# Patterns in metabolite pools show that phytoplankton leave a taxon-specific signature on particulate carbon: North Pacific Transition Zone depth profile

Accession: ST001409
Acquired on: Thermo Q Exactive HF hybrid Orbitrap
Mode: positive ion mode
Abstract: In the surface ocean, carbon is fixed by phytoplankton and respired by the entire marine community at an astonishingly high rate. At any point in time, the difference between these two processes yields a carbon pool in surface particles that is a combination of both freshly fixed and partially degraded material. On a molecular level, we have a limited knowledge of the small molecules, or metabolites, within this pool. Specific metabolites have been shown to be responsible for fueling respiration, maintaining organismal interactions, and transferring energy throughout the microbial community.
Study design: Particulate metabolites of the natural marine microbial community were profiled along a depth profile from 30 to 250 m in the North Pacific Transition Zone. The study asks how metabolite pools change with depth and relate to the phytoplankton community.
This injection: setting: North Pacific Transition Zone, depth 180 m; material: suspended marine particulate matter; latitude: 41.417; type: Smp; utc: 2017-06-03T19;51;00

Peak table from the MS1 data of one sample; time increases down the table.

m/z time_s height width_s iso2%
244.264 140 6.8e4 21 -
214.127 140 5.0e4 43 -
222.149 140 4.8e4 52 -
209.103 140 4.0e4 8 -
155.093 140 3.4e4 10 -
166.050 140 3.1e4 26 -
161.082 140 3.1e4 13 -
394.189 141 9.4e4 5 -
241.105 141 8.2e4 10 -
330.264 141 5.3e4 14 -
256.300 141 5.2e4 41 -
145.097 141 4.6e4 27 -
218.104 141 4.2e4 8 -
452.193 141 3.5e4 16 -
226.211 141 3.3e4 14 -
113.084 142 3.8e4 117 -
210.076 142 3.1e4 19 -
144.081 142 3.0e4 9 -
336.148 143 4.4e4 14 -
111.075 144 5.0e4 44 -
110.080 144 4.8e4 90 -
186.222 144 3.5e4 6 -
132.138 144 3.2e4 20 -
208.002 144 2.9e4 7 -
126.078 145 1.0e5 89 -
180.045 145 3.7e4 22 -
89.035 145 3.4e4 24 -
424.024 145 3.3e4 22 -
147.113 146 6.1e4 37 -
551.129 146 4.4e4 34 -
100.051 146 4.1e4 5 -
211.300 146 3.8e4 24 -
213.094 146 1.3e5 20 -
350.612 146 5.9e4 13 -
261.160 146 5.6e4 47 -
658.251 146 4.0e4 16 -
148.039 146 3.5e4 23 -
177.055 146 3.0e4 22 -
403.594 147 7.0e4 29 -
362.023 147 6.7e4 28 -
270.134 147 4.8e4 12 -
195.123 147 4.5e4 11 -
509.138 147 3.3e4 14 -
168.946 148 4.8e4 32 -
136.105 148 2.8e4 8 -
425.179 148 2.7e4 6 -
423.121 149 3.9e4 39 -
193.002 149 2.5e4 5 -
96.045 150 9.2e4 230 -
199.144 150 4.8e4 52 -
246.170 150 4.0e4 9 -
226.108 150 3.1e4 10 -
60.056 150 3.1e4 5 -
253.060 151 4.2e4 33 -
165.077 151 3.6e4 10 -
323.175 151 3.5e4 19 -
135.092 151 2.8e4 11 -
342.218 152 3.1e4 36 -
144.928 152 2.8e4 8 -
119.086 153 1.2e5 4 -
136.062 153 3.7e4 25 -
251.985 153 3.2e4 31 -
149.931 153 2.9e4 8 -
243.134 153 2.6e4 7 -
130.065 154 3.3e4 23 -
119.086 156 1.2e5 15 -
392.603 157 4.2e4 29 -
318.170 157 2.7e4 16 -
151.092 157 8.9e4 12 -
88.051 157 7.4e4 186 -
100.051 157 4.5e4 12 -
76.076 157 3.3e4 12 -
106.972 157 2.4e4 7 -
467.147 158 1.3e5 108 -
208.002 158 4.2e4 7 -
335.978 158 4.2e4 114 -
106.066 158 3.6e4 26 -
193.002 158 3.5e4 10 -
180.159 158 3.3e4 16 -
152.107 158 3.0e4 14 -
340.041 159 6.0e4 31 -
149.014 159 5.3e4 68 -
361.603 159 4.6e4 67 -
354.051 159 3.5e4 36 -
133.076 159 3.4e4 31 -
149.108 159 3.0e4 17 -
156.138 159 2.8e4 20 -
148.073 159 2.8e4 5 -
123.056 160 1.4e5 14 -
242.158 160 2.6e4 8 -
187.097 161 3.1e4 14 -
341.104 161 2.6e4 13 -
212.895 162 2.9e4 10 -
326.925 163 3.2e4 9 -
315.158 164 3.1e4 10 -
64.065 164 2.9e4 27 -
445.585 164 2.5e4 9 -
93.045 165 3.4e4 15 -
136.105 166 2.7e4 11 -
367.952 166 2.6e4 6 -
278.248 166 2.5e4 9 -
82.066 167 8.2e4 80 -
256.264 167 4.3e4 30 -
328.202 167 3.6e4 26 -
358.163 167 3.3e4 10 -
216.086 167 3.1e4 13 -
240.171 167 2.9e4 13 -
183.113 167 2.6e4 9 -
357.098 167 1.0e5 194 -
429.279 167 3.9e4 53 -
101.079 167 3.8e4 27 -
292.035 167 3.4e4 26 -
416.987 167 3.4e4 21 -
399.395 167 2.7e4 7 -
101.060 168 3.0e4 6 -
220.133 168 2.6e4 6 -
209.129 169 2.6e4 12 -
226.180 170 3.5e4 7 -
186.222 170 3.3e4 20 -
406.222 170 3.1e4 16 -
100.051 170 2.5e4 12 -
313.143 171 4.1e4 140 -
60.056 171 3.0e4 10 -
616.287 171 2.9e4 18 -
177.102 171 2.8e4 14 -
221.140 171 2.6e4 7 -
106.053 172 4.1e4 26 -
169.109 172 3.2e4 5 -
318.170 172 2.8e4 5 -
301.176 173 3.1e4 5 -
243.134 174 2.8e4 16 -
197.122 175 7.8e4 21 -
272.150 176 3.8e4 21 -
149.107 176 3.8e4 18 -
166.117 176 3.4e4 24 -
152.107 176 3.1e4 5 -
154.086 177 3.7e4 27 -
717.127 177 3.4e4 29 -
98.080 177 3.1e4 10 -
177.055 177 2.7e4 14 -
166.050 177 2.4e4 9 -
181.134 178 3.7e4 28 -
66.035 178 2.8e4 13 -
280.170 178 3.3e4 22 -
461.139 179 4.6e4 43 -
425.179 180 3.0e4 8 -
206.129 180 3.0e4 16 -
60.056 180 2.9e4 6 -
341.104 180 2.5e4 10 -
203.129 181 4.2e4 53 -
275.937 181 3.0e4 17 -
221.140 181 2.9e4 9 -
184.108 181 2.6e4 9 -
189.002 182 3.2e4 24 -
192.138 182 2.7e4 15 -
262.144 182 2.5e4 6 -
314.186 183 1.6e5 23 -
315.191 183 6.5e4 24 -
353.353 183 4.1e4 37 -
366.210 183 3.7e4 37 -
172.097 183 3.1e4 31 -
140.071 183 3.1e4 10 -
192.096 184 7.3e4 16 -
382.058 184 4.5e4 7 -
302.139 184 4.0e4 39 -
169.108 184 3.9e4 29 -
187.097 184 3.8e4 15 -
105.034 184 3.1e4 13 -
101.060 184 2.7e4 6 -
183.113 184 2.5e4 8 -
135.097 185 7.9e4 26 -
551.129 185 3.7e4 11 -
107.086 185 3.0e4 17 -
110.097 185 2.6e4 8 -
111.075 186 3.2e4 20 -
234.134 186 3.1e4 18 -
308.197 186 3.0e4 16 -
147.055 186 2.9e4 25 -
406.203 187 4.2e4 115 -
166.061 187 3.9e4 16 -
144.077 187 3.4e4 33 -
211.108 187 3.2e4 18 -
89.080 187 3.1e4 5 -
135.092 187 2.5e4 11 -
127.064 188 4.9e4 14 -
93.045 188 3.4e4 7 -
253.059 188 2.8e4 8 -
153.139 190 4.2e4 263 -
416.987 190 3.4e4 12 -
299.161 190 3.3e4 16 -
233.140 190 2.9e4 9 -
156.138 190 2.7e4 35 -
101.080 190 2.6e4 4 -
143.154 191 4.3e4 122 -
201.113 191 3.0e4 5 -
98.080 191 3.0e4 14 -
314.908 191 2.8e4 11 -
484.058 192 3.9e4 6 -
155.118 192 3.7e4 46 -
279.019 192 3.4e4 6 -
301.176 192 3.4e4 5 -
153.091 192 3.1e4 19 -
162.091 192 2.9e4 16 -
121.076 192 2.7e4 16 -
240.171 192 2.6e4 11 -
180.159 192 2.5e4 8 -
126.086 193 3.9e4 29 -
242.284 193 3.2e4 15 -
105.066 194 6.5e4 267 -
119.086 194 3.6e4 14 -
133.076 194 3.2e4 15 -
270.279 194 2.8e4 9 -
173.129 195 2.8e4 15 -
64.065 195 2.4e4 10 -
421.233 197 3.7e4 28 -
340.620 197 3.1e4 6 -
189.002 197 3.1e4 5 -
167.101 197 3.0e4 10 -
392.603 197 2.9e4 10 -
130.061 197 2.8e4 11 -
128.071 198 7.9e4 21 -
354.051 198 2.9e4 9 -
150.113 199 1.6e5 14 -
283.165 199 4.0e4 246 -
226.180 199 3.7e4 118 -
136.105 199 2.7e4 6 -
145.979 200 1.3e5 58 -
132.965 200 9.0e4 17 -
506.040 200 5.1e4 233 -
172.097 200 3.6e4 7 -
326.926 200 3.5e4 24 -
210.124 200 3.4e4 5 -
177.055 200 3.1e4 8 -
211.300 200 2.8e4 8 -
147.978 201 5.7e4 19 -
308.832 201 3.5e4 7 -
105.954 202 1.3e5 54 -
458.883 202 8.3e4 16 -
447.160 202 8.1e4 180 -
414.989 202 8.0e4 25 -
312.910 202 6.2e4 60 -
368.822 202 5.6e4 17 -
315.043 202 5.2e4 14 -
461.139 202 4.6e4 100 -
281.821 202 4.4e4 7 -
277.935 202 4.1e4 20 -
218.129 202 3.7e4 52 -
106.066 202 3.5e4 112 -
154.947 202 3.4e4 19 -
275.103 202 3.1e4 11 -
167.107 202 2.8e4 6 -
239.128 202 2.8e4 6 -
162.091 202 2.5e4 6 -
221.897 203 1.5e5 17 -
210.087 203 1.2e5 289 -
415.776 203 1.1e5 6 -
411.780 203 9.1e4 9 -
167.007 203 8.9e4 52 -
236.910 203 8.2e4 17 -
234.912 203 8.1e4 15 -
328.842 203 7.8e4 10 -
152.948 203 6.2e4 19 -
275.937 203 5.0e4 18 -
196.885 203 4.8e4 22 -
533.800 203 4.6e4 13 -
310.830 203 4.6e4 11 -
211.144 203 4.1e4 52 -
547.816 203 3.9e4 10 -
342.218 203 3.8e4 39 -
223.896 203 3.6e4 15 -
225.123 203 3.5e4 65 -
616.287 203 3.5e4 33 -
353.353 203 3.4e4 59 -
154.086 203 3.3e4 37 -
150.078 203 3.1e4 16 -
400.973 203 3.0e4 11 -
413.778 204 1.6e5 10 -
130.967 204 1.6e5 20 -
446.865 204 6.9e4 16 -
456.156 204 6.8e4 27 -
243.207 204 5.9e4 288 -
190.050 204 4.8e4 101 -
249.185 204 4.2e4 84 -
370.821 204 4.1e4 11 -
302.139 204 4.1e4 112 -
227.535 204 3.5e4 32 -
531.802 204 3.3e4 11 -
394.189 204 3.3e4 16 -
148.039 204 3.3e4 15 -
107.086 204 3.1e4 14 -
233.140 204 2.5e4 7 -
213.094 205 1.2e5 20 -
456.885 205 1.0e5 20 -
187.004 205 8.0e4 38 -
281.888 205 7.5e4 56 -
283.819 205 4.7e4 11 -
145.097 205 4.3e4 35 -
121.076 205 3.9e4 27 -
120.056 205 3.4e4 24 -
503.124 205 3.2e4 10 -
339.921 206 5.2e4 64 -
136.022 206 4.4e4 205 -
318.170 206 3.4e4 24 -
64.065 206 3.4e4 21 -
187.999 206 2.5e4 15 -
105.045 207 4.8e4 176 -
373.963 207 4.3e4 62 -
144.077 207 3.4e4 26 -
209.103 207 3.3e4 6 -
186.113 207 3.3e4 6 -
358.163 208 4.0e4 64 -
199.144 208 3.4e4 12 -
220.133 208 3.2e4 12 -
165.139 208 3.1e4 49 -
89.035 208 2.6e4 7 -
177.077 209 3.8e4 29 -
366.210 209 3.7e4 43 -
203.129 209 3.0e4 14 -
132.077 209 3.0e4 7 -
210.124 209 2.8e4 11 -
498.147 209 5.5e4 53 -
280.170 210 3.0e4 6 -
240.123 210 2.7e4 4 -
162.066 210 2.7e4 7 -
113.035 211 2.7e4 7 -
147.931 213 4.7e4 52 -
226.108 213 4.5e4 135 -
161.096 213 3.7e4 123 -
216.085 213 3.5e4 19 -
161.071 213 3.4e4 47 -
119.069 213 3.2e4 13 -
289.140 213 3.1e4 11 -
201.113 213 2.6e4 6 -
136.062 214 5.4e4 32 -
209.129 214 3.8e4 10 -
174.106 214 3.4e4 10 -
299.160 214 3.4e4 16 -
112.059 214 3.3e4 25 -
155.107 214 3.2e4 10 -
172.097 214 3.2e4 16 -
180.159 214 3.0e4 12 -
209.103 214 2.9e4 10 -
173.100 215 9.8e4 13 -
252.109 215 8.3e4 24 -
133.105 215 4.6e4 164 -
160.087 215 3.2e4 26 -
173.092 215 3.0e4 9 -
228.232 215 2.9e4 9 -
297.290 215 2.9e4 24 -
186.222 215 2.5e4 7 -
230.103 216 3.7e4 8 -
361.603 217 3.7e4 13 -
116.071 218 1.0e5 32 -
221.105 218 3.6e4 6 -
120.081 219 3.2e4 27 -
158.027 219 3.1e4 21 -
140.107 219 2.9e4 9 -
177.055 220 3.6e4 20 -
282.170 220 3.0e4 7 -
98.080 220 2.8e4 23 -
187.004 220 2.8e4 9 -
340.041 220 3.0e4 10 -
176.118 221 5.1e4 89 -
188.118 221 4.6e4 6 -
152.068 221 4.3e4 8 -
292.035 221 3.3e4 26 -
234.134 221 3.2e4 19 -
503.124 221 3.2e4 24 -
243.134 221 2.7e4 8 -
97.084 222 1.3e5 7 -
189.095 222 7.1e4 6 -
170.078 222 7.0e4 6 -
616.287 222 3.0e4 27 -
149.107 222 2.8e4 5 -
213.094 223 1.3e5 5 -
188.128 223 4.3e4 8 -
183.113 223 3.8e4 97 -
169.109 223 3.3e4 15 -
211.108 223 3.1e4 18 -
173.129 223 3.0e4 15 -
298.274 223 2.9e4 12 -
193.144 224 4.1e4 59 -
107.086 224 3.5e4 25 -
240.171 224 3.4e4 69 -
197.129 224 3.0e4 22 -
406.223 224 3.0e4 51 -
201.113 224 2.9e4 14 -
281.150 224 2.5e4 10 -
169.134 224 2.5e4 7 -
278.248 226 2.8e4 9 -
162.066 226 2.5e4 8 -
530.143 227 2.8e4 6 -
233.140 227 2.6e4 9 -
112.062 227 2.5e4 8 -
251.991 228 1.1e5 309 -
134.081 228 3.5e4 9 -
230.103 228 3.1e4 39 -
209.103 228 2.4e4 8 -
126.086 229 4.5e4 94 -
242.158 229 3.7e4 20 -
